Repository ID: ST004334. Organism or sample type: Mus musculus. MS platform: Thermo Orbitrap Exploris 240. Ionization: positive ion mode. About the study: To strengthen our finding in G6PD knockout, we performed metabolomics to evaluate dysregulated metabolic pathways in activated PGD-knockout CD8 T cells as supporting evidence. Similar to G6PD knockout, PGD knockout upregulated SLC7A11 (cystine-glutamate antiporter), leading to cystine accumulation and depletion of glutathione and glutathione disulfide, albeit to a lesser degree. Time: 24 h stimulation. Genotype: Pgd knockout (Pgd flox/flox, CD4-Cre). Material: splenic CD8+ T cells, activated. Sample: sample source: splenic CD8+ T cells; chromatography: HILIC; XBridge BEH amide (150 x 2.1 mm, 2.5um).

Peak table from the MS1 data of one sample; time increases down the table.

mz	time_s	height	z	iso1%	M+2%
484.886	952	2.9e5	-	-	-
466.856	952	2.7e5	-	-	-
454.875	952	2.7e5	-	-	-
465.866	952	2.4e5	-	-	-
266.923	952	2.2e5	-	-	-
374.880	952	1.7e5	-	-	-
317.916	952	1.5e5	-	-	-
399.919	952	1.4e5	-	-	-
462.878	952	1.4e5	-	-	-
332.895	952	1.2e5	-	-	-
530.829	952	1.2e5	-	-	-
528.849	952	1.2e5	-	-	-
590.852	952	1.2e5	-	-	-
458.862	952	1.0e5	-	-	-
296.918	953	5.4e5	-	-	-
486.865	953	5.2e5	-	-	-
128.957	953	3.7e5	-	-	-
380.875	953	3.5e5	-	-	-
413.874	953	3.1e5	-	-	-
380.900	953	3.1e5	-	-	-
570.847	953	2.9e5	-	-	-
654.829	953	2.3e5	-	-	-
208.938	953	2.0e5	-	-	-
592.829	953	1.9e5	-	-	-
508.847	953	1.9e5	-	-	-
460.841	953	1.8e5	-	-	-
332.869	953	1.4e5	-	-	-
676.812	953	1.2e5	-	-	-
233.078	953	1.2e5	-	-	-
277.105	953	1.1e5	-	-	-
376.858	953	1.0e5	-	-	-
292.876	953	7.6e4	-	-	-
266.897	954	6.3e5	-	-	-
349.184	954	5.0e5	1	13	-
250.892	954	2.9e5	-	-	-
632.848	954	2.3e5	-	-	-
716.830	954	2.0e5	-	-	-
438.859	954	2.0e5	-	-	-
526.883	954	1.9e5	-	-	-
184.920	954	1.7e5	-	-	-
204.922	954	1.4e5	-	-	-
270.894	954	1.2e5	-	-	-
290.884	954	1.1e5	-	-	-
544.823	954	1.0e5	-	-	-
500.859	954	1.0e5	-	-	-
522.841	954	9.1e4	-	-	-
334.874	954	9.1e4	-	-	-
690.806	954	8.0e4	-	-	-
416.877	954	6.8e4	-	-	-
356.856	954	6.6e4	-	-	-
124.937	954	5.9e4	-	-	-
146.925	954	3.9e4	-	-	-
180.904	955	8.7e4	-	-	-
392.246	955	6.4e4	-	-	-
242.878	955	4.7e4	-	-	-
202.885	955	4.3e4	-	-	-
282.871	955	3.3e4	-	-	-
162.009	956	1.9e5	-	-	-
122.096	956	1.1e5	-	-	-
164.007	956	8.1e4	-	-	-
482.822	957	4.2e4	-	-	-
157.083	959	5.4e5	-	-	-
151.096	959	5.2e5	-	-	-
328.852	959	7.5e4	-	-	-
412.835	959	4.6e4	-	-	-
196.126	960	2.9e5	-	-	-
134.117	960	2.2e5	-	-	-
174.160	960	1.8e5	-	-	-
133.086	960	1.8e5	-	-	-
306.871	960	1.0e5	-	-	-
127.123	960	7.3e4	-	-	-
170.092	962	1.9e5	-	-	-
284.889	964	1.5e5	-	-	-
262.907	965	2.5e5	-	-	-
178.059	967	1.8e5	-	-	-
184.073	967	1.8e5	-	-	-
359.124	967	5.2e4	1	13	-
404.847	967	4.0e4	-	-	-
399.144	968	1.1e5	1	20	6
281.048	970	1.1e5	-	-	-
382.865	970	6.4e4	-	-	-
229.050	970	4.0e4	-	-	-
240.924	972	5.0e4	-	-	-
124.087	972	3.3e4	-	-	-
170.092	973	3.6e5	-	-	-
133.097	973	3.6e5	-	-	-
133.086	973	2.2e5	-	-	-
259.021	973	4.4e4	-	-	-
319.002	977	5.3e4	-	-	-
364.203	977	3.7e4	2	36	-
297.020	978	1.5e5	-	-	-
217.053	978	1.3e5	-	-	-
394.996	978	6.0e4	-	-	-
283.025	978	4.9e4	-	-	-
416.978	978	3.7e4	-	-	-
195.117	978	3.2e4	-	-	-
177.061	979	5.8e5	1	4	-
275.038	979	2.7e5	1	5	5
174.160	979	2.0e5	1	7	-
177.087	979	1.7e5	-	-	-
